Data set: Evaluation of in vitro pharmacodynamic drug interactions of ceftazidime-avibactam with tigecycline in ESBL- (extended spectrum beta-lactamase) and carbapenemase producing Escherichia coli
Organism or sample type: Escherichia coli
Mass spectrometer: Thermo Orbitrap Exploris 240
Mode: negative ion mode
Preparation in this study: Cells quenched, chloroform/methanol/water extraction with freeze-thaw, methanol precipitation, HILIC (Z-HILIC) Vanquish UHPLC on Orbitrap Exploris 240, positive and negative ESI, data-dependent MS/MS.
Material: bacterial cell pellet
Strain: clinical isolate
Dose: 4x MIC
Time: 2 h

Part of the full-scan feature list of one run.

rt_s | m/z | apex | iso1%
550 | 180.023 | 1.2e5 | -
550 | 463.012 | 9.1e4 | -
550 | 285.067 | 8.7e4 | -
550 | 238.994 | 8.6e4 | -
550 | 696.085 | 2.7e5 | 19
550 | 76.031 | 2.5e5 | -
550 | 118.051 | 1.7e5 | -
550 | 354.058 | 1.6e5 | -
550 | 600.067 | 9.7e4 | -
550 | 203.029 | 9.2e4 | -
550 | 263.104 | 8.8e4 | -
550 | 446.063 | 8.0e4 | -
551 | 431.124 | 8.1e4 | -
551 | 121.061 | 2.2e5 | -
551 | 436.061 | 1.9e5 | -
551 | 355.166 | 1.3e5 | -
551 | 299.006 | 1.2e5 | -
551 | 267.233 | 1.1e5 | -
552 | 232.094 | 1.7e5 | -
552 | 119.073 | 9.3e4 | -
553 | 140.994 | 5.0e5 | -
553 | 124.052 | 1.5e5 | -
554 | 375.179 | 9.4e4 | -
554 | 297.243 | 7.9e4 | -
555 | 61.988 | 1.6e6 | -
555 | 266.074 | 1.1e5 | -
555 | 85.030 | 3.4e5 | -
555 | 258.182 | 2.0e5 | 21
555 | 448.150 | 1.1e5 | -
556 | 352.213 | 2.1e5 | -
556 | 585.343 | 1.0e5 | -
556 | 267.072 | 9.8e4 | -
556 | 361.055 | 9.2e4 | -
556 | 179.038 | 5.5e5 | -
556 | 141.041 | 3.9e5 | -
556 | 307.067 | 3.7e5 | -
556 | 303.034 | 1.3e5 | -
556 | 124.052 | 1.2e5 | -
556 | 688.491 | 1.2e5 | -
556 | 269.212 | 1.1e5 | -
556 | 235.121 | 1.1e5 | -
556 | 253.145 | 7.8e4 | -
557 | 222.030 | 2.8e5 | -
557 | 251.059 | 1.1e5 | -
557 | 167.033 | 9.3e4 | -
557 | 453.126 | 7.7e4 | -
558 | 61.018 | 2.2e6 | -
558 | 367.089 | 2.0e5 | -
558 | 323.045 | 3.5e5 | 8
558 | 493.084 | 1.1e5 | -
560 | 170.092 | 1.1e5 | -
561 | 156.991 | 7.5e5 | -
561 | 140.995 | 2.7e5 | -
561 | 425.059 | 9.2e4 | 24
562 | 61.018 | 2.1e6 | -
562 | 124.052 | 8.3e4 | -
563 | 122.065 | 1.2e6 | -
563 | 119.017 | 5.8e5 | -
564 | 158.939 | 3.2e5 | -
565 | 61.018 | 2.2e6 | -
566 | 83.025 | 4.7e5 | -
566 | 156.991 | 8.3e5 | -
566 | 86.000 | 7.7e4 | -
567 | 129.976 | 2.1e5 | -
567 | 141.041 | 1.8e5 | -
568 | 106.041 | 1.9e5 | -
568 | 134.047 | 9.3e4 | -
568 | 83.025 | 5.4e5 | -
569 | 203.023 | 1.4e5 | -
570 | 73.030 | 3.1e5 | -
571 | 116.973 | 2.1e5 | -
575 | 132.868 | 3.9e5 | -
575 | 73.030 | 3.8e5 | -
577 | 89.024 | 4.3e5 | -
578 | 156.991 | 7.6e5 | -
578 | 141.014 | 1.6e5 | -
578 | 140.994 | 1.4e5 | -
580 | 141.040 | 1.4e5 | -
581 | 61.018 | 2.1e6 | -
581 | 119.947 | 2.3e5 | -
581 | 134.865 | 2.6e5 | -
582 | 140.994 | 1.1e5 | -
585 | 123.902 | 2.6e5 | -
585 | 132.868 | 5.1e5 | -
585 | 141.040 | 1.0e5 | -
586 | 156.991 | 7.3e5 | -
586 | 89.024 | 4.5e5 | -
586 | 73.030 | 3.6e5 | -
586 | 77.029 | 1.4e6 | -
587 | 162.006 | 2.1e5 | -
587 | 320.048 | 1.5e5 | -
587 | 388.074 | 1.1e5 | 13
587 | 293.029 | 1.0e5 | -
588 | 77.029 | 1.7e6 | -
588 | 159.032 | 4.0e5 | -
588 | 74.025 | 3.6e5 | 4
588 | 172.958 | 3.1e5 | -
588 | 264.147 | 9.1e4 | -
590 | 61.018 | 1.9e6 | -
591 | 180.924 | 1.8e5 | -
591 | 202.026 | 1.0e5 | -
591 | 121.944 | 8.8e4 | -
591 | 127.001 | 1.3e6 | -
591 | 140.994 | 1.0e5 | -
592 | 61.018 | 2.1e6 | -
592 | 156.991 | 6.9e5 | -
593 | 145.062 | 5.9e5 | 6
593 | 89.025 | 4.3e5 | -
593 | 230.039 | 3.4e5 | 5
593 | 227.065 | 2.0e5 | 10
593 | 116.973 | 1.4e5 | -
593 | 203.023 | 1.2e5 | -
594 | 136.863 | 1.3e5 | -
595 | 156.991 | 6.6e5 | -
596 | 136.863 | 1.3e5 | -
596 | 125.900 | 1.2e5 | -
597 | 156.991 | 6.7e5 | -
598 | 160.082 | 5.8e5 | -
599 | 136.863 | 1.4e5 | -
600 | 125.043 | 3.2e5 | 5
601 | 132.868 | 5.6e5 | -
601 | 155.002 | 3.1e5 | -
601 | 284.137 | 1.5e5 | 11
601 | 130.992 | 1.2e5 | -
602 | 61.018 | 2.0e6 | -
602 | 116.973 | 1.2e5 | -
602 | 127.001 | 1.0e6 | -
602 | 134.865 | 3.1e5 | -
602 | 141.021 | 8.5e4 | -
604 | 65.015 | 1.9e5 | -
605 | 89.024 | 4.3e5 | -
605 | 106.041 | 2.1e5 | -
605 | 179.038 | 1.6e5 | -
607 | 108.042 | 1.8e6 | -
608 | 141.019 | 1.6e5 | -
608 | 251.077 | 9.5e4 | 14
609 | 179.056 | 1.5e5 | 9
609 | 278.001 | 1.1e5 | -
609 | 282.008 | 9.9e4 | -
610 | 160.082 | 1.6e6 | -
610 | 239.074 | 9.9e5 | -
610 | 245.060 | 3.5e5 | -
610 | 154.062 | 8.0e4 | -
610 | 190.046 | 7.6e5 | 2
610 | 77.029 | 5.4e5 | -
610 | 166.001 | 2.2e5 | -
610 | 291.114 | 1.7e5 | -
610 | 107.039 | 1.0e5 | -
610 | 272.049 | 9.6e4 | -
611 | 61.018 | 2.0e6 | -
612 | 136.863 | 1.2e5 | -
612 | 232.925 | 1.1e5 | -
614 | 61.018 | 2.0e6 | -
614 | 73.030 | 3.7e5 | -
615 | 156.991 | 6.4e5 | -
615 | 83.025 | 4.3e5 | -
615 | 259.130 | 1.2e5 | -
616 | 106.041 | 1.8e5 | -
617 | 321.050 | 1.1e5 | -
617 | 136.863 | 1.2e5 | -
617 | 377.092 | 1.0e5 | -
618 | 132.868 | 4.8e5 | -
618 | 83.025 | 3.6e5 | -
619 | 136.863 | 1.1e5 | -
620 | 250.982 | 1.4e5 | -
620 | 242.086 | 9.6e4 | -
622 | 217.003 | 3.7e5 | -
623 | 127.001 | 7.5e5 | -
623 | 156.991 | 6.2e5 | -
625 | 160.082 | 9.4e5 | -
625 | 65.015 | 1.6e5 | -
625 | 264.147 | 1.1e5 | 14
625 | 156.991 | 6.1e5 | -
625 | 155.002 | 3.5e5 | -
625 | 136.863 | 1.3e5 | -
628 | 132.868 | 4.6e5 | -
629 | 156.991 | 6.4e5 | -
629 | 259.130 | 1.4e5 | 14
630 | 256.130 | 4.2e5 | 13
630 | 131.035 | 2.1e5 | 5
630 | 136.863 | 1.2e5 | -
632 | 123.902 | 2.6e5 | -
632 | 73.030 | 3.9e5 | -
634 | 61.018 | 2.0e6 | -
637 | 61.018 | 2.0e6 | -
637 | 127.001 | 6.0e5 | -
637 | 160.082 | 7.3e5 | -
638 | 156.991 | 5.9e5 | -
638 | 132.868 | 4.3e5 | -
638 | 136.863 | 1.1e5 | -
639 | 61.018 | 1.9e6 | -
639 | 245.114 | 1.3e5 | 11
641 | 156.991 | 5.5e5 | -
641 | 89.024 | 3.7e5 | -
642 | 61.018 | 1.8e6 | -
642 | 134.895 | 2.3e5 | -
643 | 61.018 | 2.0e6 | -
643 | 156.991 | 5.7e5 | -
645 | 73.030 | 4.0e5 | -
645 | 123.902 | 2.3e5 | -
645 | 83.025 | 3.7e5 | -
647 | 61.018 | 2.0e6 | -
647 | 106.041 | 2.8e5 | -
647 | 123.902 | 2.4e5 | -
647 | 330.061 | 1.3e5 | 12
647 | 91.030 | 8.4e4 | -
649 | 83.025 | 3.7e5 | -
650 | 73.030 | 4.0e5 | -
650 | 89.024 | 3.8e5 | -
650 | 134.895 | 3.2e5 | -
650 | 142.020 | 2.7e5 | -
655 | 61.018 | 1.9e6 | -
655 | 89.024 | 3.7e5 | -
655 | 410.564 | 2.5e5 | 29
658 | 245.114 | 5.2e5 | 12
658 | 127.001 | 4.8e5 | -
658 | 288.120 | 2.4e5 | 14
659 | 123.902 | 2.3e5 | -
660 | 61.018 | 1.9e6 | -
660 | 132.868 | 4.4e5 | -
660 | 131.035 | 3.8e5 | -
660 | 89.024 | 3.6e5 | -
660 | 134.866 | 1.5e5 | -
661 | 249.055 | 3.5e5 | 9
662 | 61.018 | 1.9e6 | -
662 | 179.038 | 1.7e5 | -
663 | 61.018 | 2.0e6 | -
663 | 132.868 | 4.5e5 | -
663 | 136.863 | 1.2e5 | -
663 | 83.025 | 3.5e5 | -
664 | 278.019 | 1.4e5 | -
665 | 146.966 | 2.2e6 | -
665 | 127.001 | 4.4e5 | -
666 | 123.902 | 2.4e5 | -
668 | 276.023 | 3.6e5 | 3
668 | 61.018 | 2.0e6 | -
668 | 73.030 | 3.9e5 | -
669 | 156.991 | 5.6e5 | -
670 | 194.906 | 8.9e5 | -
670 | 106.041 | 1.7e5 | -
671 | 208.935 | 1.6e5 | -
672 | 160.082 | 7.7e5 | -
672 | 272.883 | 1.8e5 | -
673 | 166.984 | 8.5e4 | -
673 | 306.002 | 9.6e4 | -
673 | 350.041 | 8.7e4 | -
674 | 410.062 | 1.0e5 | 21
674 | 657.124 | 1.0e5 | 26
675 | 61.018 | 2.2e6 | -
675 | 89.024 | 4.1e5 | -
675 | 697.103 | 1.0e5 | -
675 | 675.121 | 1.9e5 | 26
676 | 328.059 | 1.2e6 | 11
676 | 406.002 | 7.0e5 | 10
676 | 653.139 | 6.7e5 | 26
676 | 307.074 | 4.5e5 | -
676 | 73.030 | 4.5e5 | -
676 | 272.089 | 4.3e5 | 13
676 | 613.160 | 3.4e5 | 24
676 | 635.142 | 2.5e5 | 31
676 | 347.053 | 1.4e5 | -
676 | 288.066 | 1.3e5 | 13
676 | 325.991 | 1.2e5 | -
676 | 76.520 | 1.1e5 | -
676 | 445.981 | 8.2e4 | -
677 | 245.114 | 1.5e6 | 10
677 | 428.059 | 3.8e5 | 13
677 | 344.033 | 3.0e5 | -
677 | 121.030 | 1.5e5 | 13
677 | 256.130 | 1.4e5 | -
677 | 332.146 | 1.1e5 | 18
677 | 187.025 | 8.1e4 | -
677 | 155.002 | 5.5e5 | -
677 | 444.033 | 1.1e5 | -
677 | 693.118 | 9.9e4 | 28
678 | 106.041 | 2.0e5 | -
678 | 123.902 | 2.2e5 | -
678 | 158.912 | 1.4e5 | -
678 | 309.109 | 1.3e5 | -
678 | 664.117 | 9.1e4 | 23
679 | 125.899 | 8.3e4 | -
680 | 235.954 | 7.9e4 | -
680 | 169.877 | 6.3e5 | -
680 | 167.878 | 6.1e5 | -
680 | 158.912 | 2.4e5 | -
680 | 160.912 | 2.3e5 | -
680 | 169.875 | 2.0e5 | -
680 | 272.883 | 1.9e5 | -
681 | 61.018 | 2.0e6 | -
681 | 171.874 | 1.7e5 | -
681 | 208.935 | 1.7e5 | -
681 | 250.982 | 9.7e4 | -
682 | 146.966 | 8.3e5 | -
682 | 245.060 | 8.4e4 | -
683 | 106.041 | 2.4e5 | -
684 | 236.040 | 8.5e4 | -
684 | 136.863 | 8.3e4 | -
685 | 134.895 | 1.7e6 | -
685 | 83.025 | 6.9e5 | -
685 | 65.015 | 3.3e5 | -
685 | 231.024 | 1.8e5 | -
685 | 109.041 | 1.3e5 | -
685 | 91.030 | 1.1e5 | -
685 | 124.052 | 8.0e4 | -
686 | 194.997 | 8.8e4 | -
687 | 158.939 | 5.5e5 | -
687 | 662.603 | 3.7e5 | 10
687 | 73.568 | 2.9e5 | -
687 | 133.052 | 3.5e5 | -
687 | 150.059 | 3.4e5 | -
687 | 744.104 | 2.3e5 | 23
687 | 406.002 | 2.3e5 | 11
688 | 306.040 | 2.4e5 | -
688 | 146.041 | 1.1e5 | -
688 | 809.154 | 2.5e5 | 32
688 | 146.049 | 1.7e5 | -
688 | 146.042 | 1.6e5 | -
688 | 735.110 | 1.5e5 | 53
688 | 146.022 | 1.4e5 | -
688 | 831.136 | 1.3e5 | 34
689 | 746.100 | 1.4e5 | 22
689 | 414.547 | 1.2e5 | -
689 | 814.171 | 1.0e5 | 34
689 | 309.040 | 9.5e4 | -
690 | 245.971 | 1.6e6 | -
690 | 187.984 | 8.1e5 | -
690 | 191.020 | 3.5e5 | -
690 | 201.981 | 3.3e5 | -
690 | 133.014 | 3.1e5 | -
690 | 227.961 | 2.6e5 | -
690 | 100.934 | 2.2e5 | -
690 | 246.971 | 1.8e5 | 21
690 | 808.118 | 1.6e5 | 29
690 | 228.049 | 1.5e5 | 13
690 | 179.038 | 1.4e5 | -
690 | 217.083 | 1.2e5 | -
690 | 188.984 | 9.6e4 | -
690 | 243.977 | 9.4e4 | -
690 | 404.554 | 9.2e4 | 53
690 | 251.988 | 9.1e4 | -
690 | 169.974 | 8.9e4 | -
690 | 218.067 | 8.5e4 | -
690 | 183.971 | 1.6e6 | 4
690 | 150.059 | 8.9e5 | -
690 | 133.052 | 8.5e5 | -
690 | 250.988 | 7.7e5 | -
690 | 102.056 | 7.2e5 | 4
690 | 106.070 | 4.4e5 | -
690 | 136.044 | 3.8e5 | -
690 | 165.960 | 2.1e5 | -
690 | 331.055 | 2.0e5 | 21
690 | 184.971 | 1.6e5 | -
690 | 152.060 | 1.5e5 | -
690 | 205.995 | 1.4e5 | -
690 | 147.043 | 1.4e5 | -
690 | 232.978 | 9.2e4 | -
690 | 233.066 | 8.7e4 | -
690 | 181.976 | 8.7e4 | -
691 | 320.098 | 8.1e5 | 7
691 | 315.081 | 8.0e5 | 13
691 | 168.028 | 3.9e5 | 6
691 | 342.080 | 2.6e5 | -
691 | 325.115 | 1.9e5 | -
691 | 336.072 | 1.8e5 | -
691 | 358.054 | 1.5e5 | -
691 | 375.019 | 8.1e4 | -
692 | 128.035 | 1.0e6 | 8
692 | 337.063 | 2.3e5 | -
692 | 173.045 | 2.1e5 | -
692 | 353.037 | 1.4e5 | -
692 | 359.045 | 8.7e4 | -
692 | 150.059 | 6.1e5 | -
692 | 98.025 | 3.4e5 | -
692 | 102.038 | 1.7e5 | -
692 | 218.942 | 1.2e5 | -
692 | 364.062 | 8.9e4 | -
692 | 347.097 | 8.1e4 | -
693 | 73.030 | 4.5e5 | -
693 | 245.114 | 3.0e5 | 12
693 | 181.051 | 1.2e5 | -
693 | 136.863 | 8.7e4 | -
693 | 133.992 | 8.7e4 | -
693 | 106.041 | 1.6e5 | -
693 | 310.096 | 1.3e5 | -
693 | 91.055 | 1.1e5 | -
693 | 176.843 | 9.4e4 | -
694 | 194.906 | 2.2e6 | -
694 | 163.040 | 3.8e5 | 12
694 | 305.079 | 3.2e5 | -
694 | 132.030 | 2.8e5 | 7
695 | 180.991 | 1.9e5 | -
695 | 103.004 | 9.9e4 | -
695 | 165.019 | 3.8e5 | 12
696 | 136.892 | 6.9e5 | -
696 | 132.030 | 3.7e5 | 5
696 | 135.040 | 2.7e5 | -
696 | 235.969 | 2.0e5 | -
696 | 137.892 | 8.2e4 | -
697 | 91.051 | 2.5e5 | -
697 | 311.051 | 9.5e4 | -
